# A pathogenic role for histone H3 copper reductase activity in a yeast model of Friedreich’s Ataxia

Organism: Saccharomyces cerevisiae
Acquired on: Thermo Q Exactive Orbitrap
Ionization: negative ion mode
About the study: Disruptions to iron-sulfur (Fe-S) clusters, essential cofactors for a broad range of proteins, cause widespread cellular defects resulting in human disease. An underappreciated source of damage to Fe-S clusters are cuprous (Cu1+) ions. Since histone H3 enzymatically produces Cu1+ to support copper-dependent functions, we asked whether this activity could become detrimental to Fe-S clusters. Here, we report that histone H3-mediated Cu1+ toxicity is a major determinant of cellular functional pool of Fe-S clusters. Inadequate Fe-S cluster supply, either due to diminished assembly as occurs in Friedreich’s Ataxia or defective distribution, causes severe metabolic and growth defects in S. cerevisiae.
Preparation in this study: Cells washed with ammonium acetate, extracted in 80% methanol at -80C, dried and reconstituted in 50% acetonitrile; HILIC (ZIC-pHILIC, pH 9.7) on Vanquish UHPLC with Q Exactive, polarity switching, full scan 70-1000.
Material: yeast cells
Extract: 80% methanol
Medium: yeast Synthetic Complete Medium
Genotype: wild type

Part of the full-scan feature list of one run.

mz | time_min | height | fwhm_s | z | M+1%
487.130 | 4.21 | 2.6e5 | 20 | - | -
160.081 | 4.21 | 2.4e5 | 20 | - | -
164.124 | 4.21 | 2.2e5 | 11 | - | -
386.120 | 4.21 | 2.1e5 | 23 | - | -
409.091 | 4.21 | 2.0e5 | 23 | - | -
347.102 | 4.21 | 1.8e5 | 49 | - | -
383.075 | 4.21 | 1.8e5 | 26 | - | -
256.118 | 4.21 | 1.7e5 | 11 | - | -
454.148 | 4.21 | 1.7e5 | 23 | - | -
435.117 | 4.21 | 1.6e5 | 26 | - | -
425.119 | 4.21 | 1.4e5 | 14 | - | -
274.111 | 4.21 | 1.3e5 | 29 | - | -
445.156 | 4.21 | 1.3e5 | 23 | - | -
548.219 | 4.21 | 1.2e5 | 23 | - | -
266.125 | 4.21 | 1.0e5 | 26 | - | -
190.071 | 4.21 | 1.0e5 | 81 | - | -
155.045 | 4.21 | 9.7e4 | 55 | - | -
173.044 | 4.21 | 9.4e4 | 138 | - | -
536.208 | 4.21 | 9.2e4 | 11 | - | -
111.032 | 4.21 | 8.3e4 | 17 | - | -
405.198 | 4.21 | 8.2e4 | 29 | - | -
475.113 | 4.21 | 8.0e4 | 17 | - | -
110.987 | 4.21 | 7.4e4 | 20 | - | -
481.192 | 4.21 | 7.4e4 | 14 | - | -
270.072 | 4.21 | 7.1e4 | 14 | - | -
384.188 | 4.21 | 5.8e4 | 37 | - | -
466.112 | 4.26 | 1.2e6 | 26 | 1 | 18
292.139 | 4.26 | 6.2e5 | 23 | 1 | 12
181.049 | 4.26 | 5.0e5 | 23 | - | -
160.037 | 4.26 | 3.0e5 | 26 | - | -
128.070 | 4.26 | 2.0e5 | 46 | - | -
333.130 | 4.26 | 1.5e5 | 23 | - | -
490.215 | 4.26 | 1.3e5 | 29 | - | -
450.117 | 4.26 | 1.1e5 | 20 | - | -
148.060 | 4.26 | 1.0e5 | 23 | - | -
422.086 | 4.26 | 7.2e4 | 17 | - | -
215.055 | 4.26 | 6.7e4 | 67 | - | -
91.061 | 4.31 | 1.2e6 | 23 | - | -
327.023 | 4.31 | 1.2e6 | 11 | - | -
357.250 | 4.31 | 5.5e5 | 20 | 1 | 20
